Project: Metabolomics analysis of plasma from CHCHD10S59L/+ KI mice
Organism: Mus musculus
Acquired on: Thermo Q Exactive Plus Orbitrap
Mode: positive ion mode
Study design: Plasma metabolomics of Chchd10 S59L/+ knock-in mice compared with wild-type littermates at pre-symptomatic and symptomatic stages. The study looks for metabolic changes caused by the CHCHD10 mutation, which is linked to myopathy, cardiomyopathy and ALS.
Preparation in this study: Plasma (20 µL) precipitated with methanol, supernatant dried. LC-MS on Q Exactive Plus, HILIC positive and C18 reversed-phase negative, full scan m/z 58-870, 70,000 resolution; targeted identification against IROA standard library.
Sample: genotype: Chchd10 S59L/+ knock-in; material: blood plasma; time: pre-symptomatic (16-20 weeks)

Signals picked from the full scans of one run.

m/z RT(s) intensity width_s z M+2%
347.186 76 8.9e5 5 - -
74.061 76 8.0e5 6 - -
474.274 76 8.0e5 2 - -
187.149 76 6.1e5 4 - -
294.128 76 2.7e6 3 - -
320.257 76 1.7e6 4 - -
591.511 76 1.5e6 3 - -
391.343 76 1.4e6 3 - -
432.252 76 1.3e6 2 - -
151.097 76 1.2e6 3 - -
254.076 76 1.0e6 2 - -
365.197 76 6.4e5 5 - -
572.353 76 6.3e5 2 - -
207.058 76 2.0e6 3 - -
153.128 76 1.9e6 5 - -
300.290 76 1.8e6 3 - -
306.243 76 1.6e6 3 - -
271.227 76 1.3e6 3 - -
243.134 76 1.3e6 2 - -
327.301 76 8.4e5 2 - -
209.055 76 6.5e5 2 - -
269.175 76 5.8e5 2 - -
252.079 77 2.2e6 2 - -
146.060 77 2.0e6 3 - -
512.417 77 2.0e6 2 - -
291.254 77 1.4e6 3 - -
265.217 77 1.3e6 3 - -
437.412 77 7.5e5 2 - -
410.255 77 6.1e5 3 - -
556.358 77 5.4e5 2 - -
256.228 77 2.5e6 3 - -
253.144 77 2.4e6 4 1 -
332.221 77 1.6e6 3 - -
375.156 77 1.2e6 3 - -
158.154 77 1.2e6 4 - -
224.084 77 1.0e6 5 - -
322.159 77 9.2e5 3 - -
244.215 77 8.7e5 2 - -
225.222 77 7.6e5 2 - -
266.249 77 7.2e5 5 - -
392.178 77 6.5e5 2 - -
326.270 77 6.2e5 2 - -
308.280 77 5.8e5 2 - -
137.060 77 5.3e5 3 - -
131.090 77 5.0e5 2 - -
408.369 77 2.9e6 3 - -
253.217 77 1.6e6 3 - -
125.016 77 1.1e6 6 - -
191.180 77 1.1e6 3 - -
235.206 77 1.0e6 3 - -
378.161 77 9.3e5 2 - -
266.095 77 8.5e5 2 - -
194.118 77 8.2e5 11 - -
298.238 77 7.4e5 4 - -
325.250 77 7.4e5 3 - -
348.151 77 6.2e5 2 - -
422.219 77 5.5e5 3 - -
263.129 77 5.4e5 2 - -
324.254 77 5.3e5 5 - -
268.228 77 3.0e6 3 - -
272.259 77 1.9e6 4 - -
343.333 77 1.9e6 3 - -
508.458 77 1.3e6 2 - -
271.155 77 1.3e6 5 - -
518.300 77 1.3e6 3 - -
472.365 77 1.1e6 2 - -
209.073 77 8.3e5 2 - -
584.475 77 7.2e5 2 - -
480.279 77 7.1e5 3 - -
362.167 77 6.6e5 2 - -
252.233 77 5.5e5 3 - -
605.490 77 5.2e5 2 - -
237.185 78 2.6e6 2 - -
268.264 78 1.7e6 3 - -
258.207 78 1.2e6 3 - -
236.201 78 1.0e6 3 - -
291.157 78 9.7e5 2 - -
354.265 78 8.5e5 3 - -
275.180 78 8.0e5 5 - -
384.239 78 7.6e5 5 - -
289.181 78 6.2e5 5 - -
484.329 78 6.2e5 2 - -
251.201 78 6.2e5 6 - -
319.227 78 5.4e5 3 - -
251.103 78 2.6e6 3 - -
355.296 78 2.4e6 3 - -
280.228 78 1.3e6 3 - -
354.301 78 9.9e5 2 - -
194.162 78 9.8e5 3 - -
219.175 78 8.9e5 3 - -
172.170 78 8.3e5 2 - -
463.304 78 7.3e5 2 - -
307.239 78 6.8e5 2 - -
368.317 78 6.7e5 2 - -
508.328 78 6.6e5 3 - -
367.213 78 5.9e5 4 - -
251.139 78 1.9e6 2 - -
480.428 78 1.2e6 2 - -
144.982 78 1.0e6 3 - -
251.129 78 9.2e5 4 - -
441.322 78 8.7e5 3 - -
219.138 78 6.9e5 5 - -
486.380 78 6.4e5 2 - -
205.159 78 5.8e5 5 - -
229.180 78 5.8e5 1 - -
263.201 78 5.8e5 3 - -
519.302 78 5.7e5 1 - -
366.265 78 5.7e5 2 - -
267.123 78 5.3e5 3 - -
324.135 78 1.1e6 5 - -
623.501 78 1.1e6 3 1 -
274.181 78 1.1e6 2 - -
217.155 78 1.1e6 2 - -
224.092 78 9.6e5 3 - -
498.290 78 8.9e5 3 - -
433.380 78 8.5e5 3 - -
329.187 78 6.9e5 1 - -
313.192 78 6.3e5 2 - -
207.102 78 6.1e5 6 - -
225.113 78 6.1e5 3 - -
343.263 78 5.0e5 3 - -
223.170 79 1.8e6 3 - -
268.191 79 1.5e6 3 - -
425.411 79 1.4e6 2 1 -
207.123 79 1.3e6 3 - -
391.179 79 1.2e6 3 - -
466.411 79 9.2e5 3 - -
274.217 79 8.7e5 5 - -
272.223 79 8.6e5 3 - -
511.412 79 7.3e5 2 - -
373.307 79 6.8e5 3 - -
444.334 79 6.5e5 2 - -
356.244 79 5.4e5 2 - -
256.119 79 5.4e5 1 - -
338.233 79 5.3e5 5 - -
233.154 79 4.8e5 5 - -
179.143 79 2.2e6 6 - -
284.223 79 1.7e6 3 - -
251.086 79 1.5e6 4 - -
237.124 79 1.3e6 3 - -
390.222 79 1.2e6 2 - -
169.086 79 9.3e5 3 - -
213.149 79 7.7e5 2 - -
247.206 79 7.4e5 5 - -
340.249 79 7.1e5 4 - -
267.160 79 7.0e5 4 - -
239.128 79 5.6e5 4 - -
358.223 79 4.8e5 3 - -
203.140 79 3.4e6 2 - -
347.223 79 2.6e6 2 1 -
357.312 79 2.5e6 3 - -
196.170 79 2.3e6 5 - -
344.244 79 2.1e6 4 1 -
259.206 79 2.0e6 3 - -
197.154 79 1.4e6 3 - -
359.328 79 1.4e6 3 - -
336.252 79 9.0e5 3 - -
421.380 79 8.6e5 2 - -
302.176 79 6.3e5 2 - -
298.166 79 6.0e5 3 - -
282.207 79 5.9e5 5 - -
350.232 79 5.5e5 3 - -
421.354 79 2.1e6 2 - -
242.176 79 1.7e6 4 - -
334.236 79 1.5e6 3 - -
278.095 79 1.4e6 2 - -
342.229 79 1.0e6 6 - -
249.222 79 9.5e5 6 - -
690.554 79 8.8e5 2 - -
443.335 79 8.4e5 2 - -
290.176 79 8.1e5 2 - -
252.160 79 7.8e5 5 - -
309.218 79 6.8e5 2 - -
157.061 79 6.6e5 2 - -
322.239 79 6.6e5 3 - -
236.084 79 6.4e5 2 - -
249.186 79 6.3e5 3 - -
405.192 79 6.0e5 5 - -
639.496 79 5.7e5 3 - -
407.174 79 5.5e5 3 - -
139.112 80 2.7e6 3 - -
285.124 80 2.2e6 3 - -
208.170 80 2.1e6 2 - -
142.159 80 1.6e6 3 - -
266.212 80 1.3e6 3 - -
181.159 80 1.2e6 2 - -
177.047 80 8.2e5 2 - -
243.088 80 6.7e5 2 - -
238.181 80 6.3e5 4 - -
264.160 80 6.3e5 2 - -
371.186 80 5.3e5 5 - -
282.171 80 5.3e5 3 - -
449.375 80 2.8e6 3 1 -
201.160 80 2.1e6 2 - -
306.207 80 2.1e6 4 1 -
552.485 80 1.5e6 2 1 -
166.087 80 1.1e6 6 - -
157.123 80 1.1e6 2 - -
224.165 80 9.1e5 3 - -
201.106 80 7.6e5 2 - -
